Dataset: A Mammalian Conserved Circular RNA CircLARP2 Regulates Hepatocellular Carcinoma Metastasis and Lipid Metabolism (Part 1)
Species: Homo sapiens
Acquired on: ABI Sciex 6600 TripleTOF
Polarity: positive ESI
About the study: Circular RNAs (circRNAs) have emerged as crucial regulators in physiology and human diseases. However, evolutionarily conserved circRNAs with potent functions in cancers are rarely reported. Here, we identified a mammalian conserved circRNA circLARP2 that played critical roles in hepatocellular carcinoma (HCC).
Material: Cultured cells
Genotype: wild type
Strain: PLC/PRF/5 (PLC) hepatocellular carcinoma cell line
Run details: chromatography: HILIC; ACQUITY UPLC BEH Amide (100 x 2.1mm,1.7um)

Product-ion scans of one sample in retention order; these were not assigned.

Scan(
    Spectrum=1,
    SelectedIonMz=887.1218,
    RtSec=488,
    ms2=[(159.057, 2), (222.097, 2), (278.066, 7), (330.061, 4), (341.091, 6), (380.122, 24), (384.157, 2), (428.042, 10), (460.092, 16), (478.081, 4), (478.103, 8), (478.112, 5), (546.199, 4), (887.123, 100)]
)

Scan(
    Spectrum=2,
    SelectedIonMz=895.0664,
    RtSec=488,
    ms2=[(204.090, 50), (207.090, 50), (389.117, 50), (389.133, 75), (613.237, 100), (613.265, 50), (614.267, 50), (714.832, 50), (794.377, 50), (860.386, 75), (860.452, 50), (889.368, 50), (889.422, 75), (895.059, 75)]
)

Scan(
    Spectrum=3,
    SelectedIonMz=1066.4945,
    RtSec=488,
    ms2=[(245.111, 6), (895.127, 6), (961.474, 6), (1062.011, 6), (1066.504, 100)]
)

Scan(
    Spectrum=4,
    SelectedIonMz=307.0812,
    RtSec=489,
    ms2=[(59.058, 50), (76.025, 50), (84.042, 50), (84.050, 50), (84.083, 50), (87.102, 100), (97.026, 50), (130.046, 50), (131.040, 50), (140.006, 50), (158.020, 50), (168.005, 50), (186.024, 100), (196.070, 50)]
)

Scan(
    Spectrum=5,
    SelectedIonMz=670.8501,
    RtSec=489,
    ms2=[(70.063, 100), (72.081, 100), (86.095, 100), (86.100, 50), (136.067, 100), (162.068, 50), (172.106, 50), (187.077, 50), (227.056, 50), (288.121, 50), (316.109, 100), (330.064, 100), (355.077, 50), (670.848, 100)]
)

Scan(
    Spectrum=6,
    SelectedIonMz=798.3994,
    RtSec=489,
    ms2=[(136.071, 33), (413.187, 100), (413.218, 67)]
)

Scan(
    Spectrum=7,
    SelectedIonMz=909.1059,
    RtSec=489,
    ms2=[(204.086, 100), (380.114, 100), (380.144, 50), (482.059, 50), (500.079, 50), (658.317, 50), (798.414, 100), (890.999, 50), (891.117, 50), (894.522, 50), (904.417, 50), (906.324, 100)]
)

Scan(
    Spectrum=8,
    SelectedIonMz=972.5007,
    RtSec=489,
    ms2=[(837.406, 100), (963.990, 100), (966.745, 100), (969.399, 100)]
)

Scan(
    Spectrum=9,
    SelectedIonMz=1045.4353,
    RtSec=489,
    ms2=[(343.145, 16), (972.455, 16), (972.521, 32), (1045.426, 100)]
)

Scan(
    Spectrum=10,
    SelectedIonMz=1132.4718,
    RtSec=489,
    ms2=[(1010.140, 100), (1120.576, 100), (1128.795, 100), (1128.870, 100), (1128.937, 100)]
)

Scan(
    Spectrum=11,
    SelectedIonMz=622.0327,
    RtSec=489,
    ms2=[(70.066, 7), (136.061, 47), (232.083, 15), (410.019, 15), (410.036, 19), (428.034, 15), (489.975, 7), (490.009, 7), (506.052, 11), (506.947, 7), (508.004, 100), (604.009, 19), (604.033, 21), (622.024, 21)]
)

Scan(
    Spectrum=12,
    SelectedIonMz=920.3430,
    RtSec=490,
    ms2=[(190.084, 23), (204.086, 35), (298.098, 35), (339.124, 35), (357.133, 35), (366.133, 35), (393.155, 35), (528.205, 100), (546.193, 23), (604.009, 23), (758.257, 35), (758.292, 46), (902.305, 35), (902.365, 23)]
)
